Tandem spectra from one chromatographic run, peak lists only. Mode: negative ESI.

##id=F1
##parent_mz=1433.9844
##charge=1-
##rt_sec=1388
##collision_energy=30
(78.959 4683)
(116.854 2173)
(120.893 2158)
(279.233 10000)
(375.231 3464)
END

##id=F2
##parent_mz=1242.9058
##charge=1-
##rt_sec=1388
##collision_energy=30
(78.958 1666)
(146.033 1495)
(152.115 1394)
(152.996 10000)
(283.264 1503)
(370.666 1598)
END

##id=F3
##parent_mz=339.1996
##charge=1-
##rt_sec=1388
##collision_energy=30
(183.012 561)
(191.039 127)
(210.038 159)
(339.200 10000)
END

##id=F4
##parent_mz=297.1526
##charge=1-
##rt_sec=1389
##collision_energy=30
(100.029 234)
(148.159 287)
(149.940 273)
(183.012 524)
(297.153 10000)
END

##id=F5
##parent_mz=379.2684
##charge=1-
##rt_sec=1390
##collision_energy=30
(72.891 1942)
(111.862 1807)
(116.020 2615)
(131.062 1995)
(169.946 2362)
(176.140 2120)
(298.142 2406)
(311.169 3735)
(333.264 10000)
(347.070 2444)
END

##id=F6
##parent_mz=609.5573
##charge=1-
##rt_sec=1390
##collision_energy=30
(185.146 9482)
(370.173 10000)
(408.000 9897)
(478.655 9668)
END

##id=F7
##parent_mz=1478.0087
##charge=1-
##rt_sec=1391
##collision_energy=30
(78.959 3108)
(96.970 416)
(152.996 5283)
(279.233 10000)
(280.236 883)
(281.249 3105)
(282.252 148)
(283.265 145)
(305.249 825)
(307.264 1233)
(309.281 880)
(415.225 1055)
(417.239 266)
(433.236 550)
(695.461 130)
(697.477 285)
(723.496 369)
END

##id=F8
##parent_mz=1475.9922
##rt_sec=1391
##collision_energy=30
(59.919 136)
(78.959 3320)
(83.966 151)
(85.100 135)
(86.926 138)
(96.970 315)
(152.996 4839)
(255.232 247)
(279.233 10000)
(279.265 266)
(280.236 1752)
(281.249 1813)
(293.776 173)
(305.248 1136)
(307.264 888)
(394.465 162)
(415.226 735)
(433.237 494)
(463.778 174)
(702.624 188)
(745.750 163)
(832.817 191)
END

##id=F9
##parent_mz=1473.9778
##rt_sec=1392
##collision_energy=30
(57.027 161)
(61.977 183)
(78.959 2147)
(95.859 193)
(96.969 343)
(152.996 3489)
(279.210 215)
(279.233 10000)
(280.235 273)
(281.249 1309)
(305.249 1185)
(375.801 217)
(415.226 480)
(433.233 270)
(812.744 284)
END

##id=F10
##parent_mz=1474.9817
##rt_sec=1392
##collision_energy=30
(78.959 2942)
(96.970 327)
(102.928 252)
(152.996 5293)
(263.714 283)
(279.233 10000)
(280.236 2649)
(281.248 1958)
(299.906 279)
(305.248 1323)
(306.251 293)
(410.951 287)
(415.225 1186)
(567.695 311)
(879.765 317)
END

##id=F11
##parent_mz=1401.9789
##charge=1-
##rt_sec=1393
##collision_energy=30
(74.950 177)
(78.959 2678)
(96.970 266)
(152.996 4932)
(253.217 341)
(255.233 10000)
(279.233 2269)
(281.249 3264)
(391.226 870)
(410.723 210)
(671.465 279)
(673.480 503)
(674.478 237)
(709.774 232)
(743.537 256)
(912.531 242)
END

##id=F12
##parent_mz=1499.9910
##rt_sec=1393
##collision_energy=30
(78.959 2561)
(96.970 523)
(152.996 5786)
(174.812 439)
(193.988 533)
(279.233 10000)
(280.236 869)
(281.249 3169)
(395.761 487)
(398.821 558)
(404.861 488)
(499.779 562)
(537.507 485)
(605.392 560)
(687.280 489)
(700.075 656)
(1037.793 574)
END

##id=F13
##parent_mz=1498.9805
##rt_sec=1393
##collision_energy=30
(75.932 656)
(78.959 3816)
(121.832 709)
(152.996 6899)
(170.838 689)
(279.233 10000)
(280.236 3157)
(281.248 3384)
(411.419 657)
(703.895 787)
(931.594 729)
(1029.004 924)
(1306.688 847)
END

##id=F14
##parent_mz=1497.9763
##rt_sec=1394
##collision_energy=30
(78.959 2542)
(152.897 542)
(152.996 3684)
(206.865 513)
(269.295 478)
(279.233 10000)
(280.237 1070)
(281.249 804)
(357.058 569)
(415.222 623)
(419.835 623)
(946.826 648)
(947.257 591)
(948.038 700)
(1002.687 641)
(1299.059 782)
END

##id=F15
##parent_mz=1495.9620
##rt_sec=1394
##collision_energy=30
(78.959 1456)
(80.099 696)
(104.961 901)
(152.996 4919)
(192.115 764)
(279.232 10000)
(355.898 947)
(654.975 842)
(1288.538 931)
END

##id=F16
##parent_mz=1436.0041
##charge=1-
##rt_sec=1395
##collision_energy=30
(78.959 6636)
(152.996 8101)
(195.182 1974)
(217.233 1643)
(279.233 10000)
(280.119 2045)
(295.269 1864)
(320.982 2092)
(403.262 3325)
(416.716 1932)
(528.039 2334)
(729.320 2061)
(786.113 2076)
(808.537 1913)
(1012.224 1981)
(1409.878 1995)
END

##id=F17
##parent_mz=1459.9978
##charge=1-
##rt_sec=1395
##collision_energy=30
(78.959 8496)
(151.072 1674)
(152.996 2289)
(239.239 2070)
(279.233 10000)
(281.251 2294)
(862.256 2280)
END

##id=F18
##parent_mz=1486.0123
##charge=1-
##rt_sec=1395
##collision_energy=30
(53.018 1105)
(78.959 2474)
(82.952 997)
(152.996 5264)
(174.227 1137)
(267.269 2278)
(279.232 10000)
(281.248 2095)
(403.261 4663)
(424.676 1271)
(702.764 1239)
(720.880 1239)
(983.055 1371)
(1347.538 1599)
(1379.410 1422)
END

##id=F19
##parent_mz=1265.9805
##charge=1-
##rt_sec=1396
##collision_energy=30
(67.067 7373)
(73.062 7739)
(90.048 9521)
(93.020 7949)
(267.851 9863)
(399.436 10000)
END

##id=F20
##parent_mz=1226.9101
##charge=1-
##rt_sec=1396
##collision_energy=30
(78.959 10000)
(98.943 840)
(152.996 1072)
(288.342 930)
(295.328 903)
(421.273 1835)
(475.794 1081)
(489.875 1117)
(1056.432 1019)
END

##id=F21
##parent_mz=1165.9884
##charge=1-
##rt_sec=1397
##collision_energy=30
(60.005 7642)
(86.045 9053)
(221.035 9058)
(649.466 9312)
(723.765 10000)
END

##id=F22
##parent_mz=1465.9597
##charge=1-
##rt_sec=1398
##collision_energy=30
(59.052 2537)
(78.959 3052)
(87.978 2996)
(96.901 3174)
(152.997 5713)
(227.831 3699)
(279.234 10000)
(458.950 3162)
(653.886 3838)
(732.758 3357)
(787.885 3608)
(992.440 3516)
(1172.104 4417)
END

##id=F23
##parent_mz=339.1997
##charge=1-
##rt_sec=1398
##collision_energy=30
(129.037 108)
(183.012 652)
(225.031 109)
(259.960 96)
(339.200 10000)
END

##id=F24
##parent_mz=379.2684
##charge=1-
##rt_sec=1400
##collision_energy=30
(114.874 4387)
(215.961 5557)
(290.948 5278)
(311.169 6113)
(333.264 10000)
END

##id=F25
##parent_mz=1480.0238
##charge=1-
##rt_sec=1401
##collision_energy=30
(63.004 165)
(78.959 4343)
(79.954 224)
(83.873 195)
(96.969 452)
(150.964 211)
(152.996 6675)
(279.233 10000)
(280.236 1658)
(281.249 5869)
(282.252 452)
(283.264 393)
(284.268 275)
(305.248 501)
(307.265 1172)
(309.281 1696)
(311.296 305)
(415.225 449)
(417.240 336)
END

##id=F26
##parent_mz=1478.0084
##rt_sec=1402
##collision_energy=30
(75.880 222)
(78.959 3262)
(96.969 255)
(152.996 5200)
(156.123 315)
(279.233 10000)
(279.264 307)
(280.237 1232)
(281.248 3362)
(283.264 410)
(305.249 991)
(307.264 1002)
(309.282 421)
(359.341 276)
(385.699 276)
(415.225 932)
(417.243 302)
(433.228 312)
(461.850 315)
(697.470 401)
(723.500 325)
(749.197 346)
(918.271 346)
(1184.392 352)
END

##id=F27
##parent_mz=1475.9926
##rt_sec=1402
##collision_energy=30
(78.959 2439)
(96.969 264)
(117.064 237)
(152.996 4563)
(208.953 297)
(279.233 10000)
(280.236 1449)
(281.247 1871)
(305.248 1228)
(307.265 451)
(415.225 535)
(1069.482 298)
(1330.785 290)
END

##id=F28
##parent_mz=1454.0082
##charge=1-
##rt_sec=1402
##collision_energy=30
(56.941 106)
(78.959 4114)
(96.969 795)
(111.004 102)
(152.996 6855)
(154.000 128)
(160.885 124)
(255.233 867)
(279.233 8320)
(279.265 196)
(280.237 2113)
(281.249 10000)
(282.252 1181)
(283.265 1259)
(307.264 111)
(415.227 861)
(417.241 848)
(433.239 493)
(559.526 127)
(697.474 724)
(698.481 191)
(699.491 608)
(710.024 157)
(806.664 124)
(835.485 134)
(1441.955 148)
END

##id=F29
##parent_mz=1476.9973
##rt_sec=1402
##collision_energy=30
(78.959 3213)
(100.939 280)
(152.996 5176)
(163.933 301)
(241.143 297)
(279.233 10000)
(280.237 2522)
(281.249 1871)
(305.249 404)
(307.265 613)
(380.014 312)
(415.225 716)
(589.689 330)
(934.943 358)
END

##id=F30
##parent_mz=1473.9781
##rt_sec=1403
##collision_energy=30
(51.005 286)
(78.959 2037)
(96.969 282)
(152.996 3960)
(279.233 10000)
(280.238 445)
(281.248 594)
(305.250 698)
(312.126 332)
(415.225 659)
(610.422 382)
(764.720 354)
(1078.809 403)
END

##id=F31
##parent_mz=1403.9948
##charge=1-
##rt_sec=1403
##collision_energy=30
(78.959 2642)
(96.969 123)
(151.058 135)
(152.970 115)
(152.996 3811)
(255.211 151)
(255.233 10000)
(256.236 279)
(281.249 4187)
(282.251 167)
(391.226 1218)
(409.236 643)
(425.869 135)
(673.479 894)
END

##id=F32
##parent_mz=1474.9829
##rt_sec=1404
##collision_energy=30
(54.983 265)
(63.958 243)
(78.959 2468)
(96.969 420)
(152.996 4192)
(236.201 311)
(279.233 10000)
(280.237 1571)
(281.247 638)
(305.249 565)
(415.224 570)
(903.574 380)
(910.671 362)
(1196.031 344)
END

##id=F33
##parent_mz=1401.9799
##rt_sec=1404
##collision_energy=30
(77.034 732)
(78.959 3706)
(152.996 4963)
(255.233 10000)
(277.303 692)
(279.233 927)
(281.248 2537)
(721.062 742)
(1124.760 817)
(1243.412 902)
END

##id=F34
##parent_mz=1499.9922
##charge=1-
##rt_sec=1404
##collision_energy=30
(78.959 3928)
(109.943 873)
(152.996 6230)
(279.233 10000)
(281.249 4421)
(389.695 924)
(558.629 1047)
(794.828 934)
(883.797 901)
(1028.170 1015)
(1460.772 1025)
END

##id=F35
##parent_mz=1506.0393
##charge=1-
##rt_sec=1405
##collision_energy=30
(77.031 1395)
(78.959 2134)
(91.932 1296)
(128.587 1670)
(152.996 6431)
(156.810 1288)
(161.172 1245)
(172.818 1416)
(186.738 1692)
(279.232 10000)
(461.711 1569)
(839.252 1597)
(859.950 1704)
(1025.696 1603)
END

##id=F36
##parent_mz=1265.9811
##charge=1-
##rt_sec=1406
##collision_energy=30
(404.427 7822)
(418.682 8149)
(438.807 7515)
(499.557 8276)
(532.861 8950)
(607.310 8076)
(742.614 10000)
(898.958 8682)
(1002.948 9473)
(1140.094 8867)
END

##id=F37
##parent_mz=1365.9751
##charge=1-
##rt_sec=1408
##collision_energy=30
(84.897 5649)
(293.808 6582)
(330.868 6401)
(635.334 6821)
(813.934 8076)
(1249.465 7427)
(1280.068 10000)
END

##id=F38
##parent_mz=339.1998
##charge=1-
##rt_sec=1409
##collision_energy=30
(183.012 731)
(200.881 87)
(329.944 95)
(339.200 10000)
END

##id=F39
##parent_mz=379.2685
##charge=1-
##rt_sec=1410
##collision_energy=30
(77.026 1896)
(190.938 1753)
(208.107 2100)
(232.746 2186)
(311.169 10000)
(333.262 7485)
END

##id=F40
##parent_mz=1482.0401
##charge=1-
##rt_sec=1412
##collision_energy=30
(78.959 2827)
(101.871 1231)
(152.996 10000)
(279.233 9253)
(281.248 7554)
(283.263 2335)
(311.032 1475)
(324.294 1552)
(468.274 1749)
(532.931 1688)
(626.604 1531)
(705.382 1724)
(801.018 1750)
END

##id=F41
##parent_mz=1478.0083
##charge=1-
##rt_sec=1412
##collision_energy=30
(78.959 4048)
(152.996 5024)
(176.890 466)
(218.961 442)
(255.035 482)
(279.233 10000)
(280.236 1003)
(281.248 2903)
(305.249 685)
(415.225 837)
(519.534 604)
(552.541 445)
(777.476 503)
END

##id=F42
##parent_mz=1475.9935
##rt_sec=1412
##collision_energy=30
(52.911 345)
(78.959 2433)
(96.969 335)
(118.980 471)
(128.972 348)
(152.996 5347)
(197.109 367)
(279.233 10000)
(280.236 1483)
(281.248 1577)
(305.249 1519)
(307.265 615)
(407.130 447)
(415.225 605)
(539.918 434)
(1054.037 519)
(1404.276 466)
END

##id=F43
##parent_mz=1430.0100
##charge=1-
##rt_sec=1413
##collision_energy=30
(78.959 4211)
(152.996 8496)
(178.838 758)
(255.233 10000)
(278.162 740)
(279.233 1035)
(281.249 8164)
(283.264 1447)
(424.199 778)
(522.164 873)
(532.017 754)
(648.589 811)
(673.477 831)
(717.695 864)
END

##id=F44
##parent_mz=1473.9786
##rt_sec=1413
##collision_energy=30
(50.968 425)
(78.959 2710)
(129.048 491)
(152.996 4028)
(279.233 10000)
(280.237 481)
(281.249 577)
(305.249 553)
(415.226 620)
(474.265 580)
(518.566 576)
(659.916 533)
(684.707 552)
(1018.810 593)
END

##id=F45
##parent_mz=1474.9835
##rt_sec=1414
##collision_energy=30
(78.959 3313)
(152.996 4204)
(279.233 10000)
(280.236 2413)
(281.248 816)
(305.248 1126)
(416.226 637)
(482.083 605)
(610.490 723)
END

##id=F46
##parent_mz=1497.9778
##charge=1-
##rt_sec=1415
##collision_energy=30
(67.028 743)
(78.959 1493)
(83.057 660)
(89.053 755)
(152.996 5322)
(224.035 918)
(279.233 10000)
(280.236 1346)
(281.250 1247)
(306.177 846)
(308.088 861)
(669.308 821)
(736.880 935)
(761.523 887)
(940.448 1071)
(1221.198 1075)
(1405.192 1000)
END

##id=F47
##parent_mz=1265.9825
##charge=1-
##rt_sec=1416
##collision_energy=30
(207.009 8462)
(266.286 8745)
(449.835 10000)
(554.816 9282)
END

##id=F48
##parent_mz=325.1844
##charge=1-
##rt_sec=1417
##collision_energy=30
(183.011 771)
(325.184 10000)
END

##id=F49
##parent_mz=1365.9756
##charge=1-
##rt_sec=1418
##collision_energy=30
(52.938 5615)
(77.022 6084)
(116.112 6528)
(129.139 6245)
(300.245 7461)
(336.405 7827)
(360.809 6821)
(476.660 8071)
(566.356 7275)
(674.114 7720)
(885.383 10000)
END

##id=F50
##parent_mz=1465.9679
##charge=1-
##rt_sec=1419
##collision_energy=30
(117.938 4751)
(279.233 10000)
(329.989 5181)
(737.232 5684)
(749.295 6050)
END

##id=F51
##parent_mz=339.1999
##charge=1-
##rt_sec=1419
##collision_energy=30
(66.892 57)
(170.205 69)
(183.012 641)
(339.200 10000)
END

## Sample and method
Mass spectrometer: Thermo Q Exactive Orbitrap
Run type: pooled QC
Method: negative mode
Sample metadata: genotype: WT; material: Heart; chromatography: Reversed phase; Imtakt Cadenza CD-C18 (150 x 2.1mm, 3um); sample source: Heart
Study: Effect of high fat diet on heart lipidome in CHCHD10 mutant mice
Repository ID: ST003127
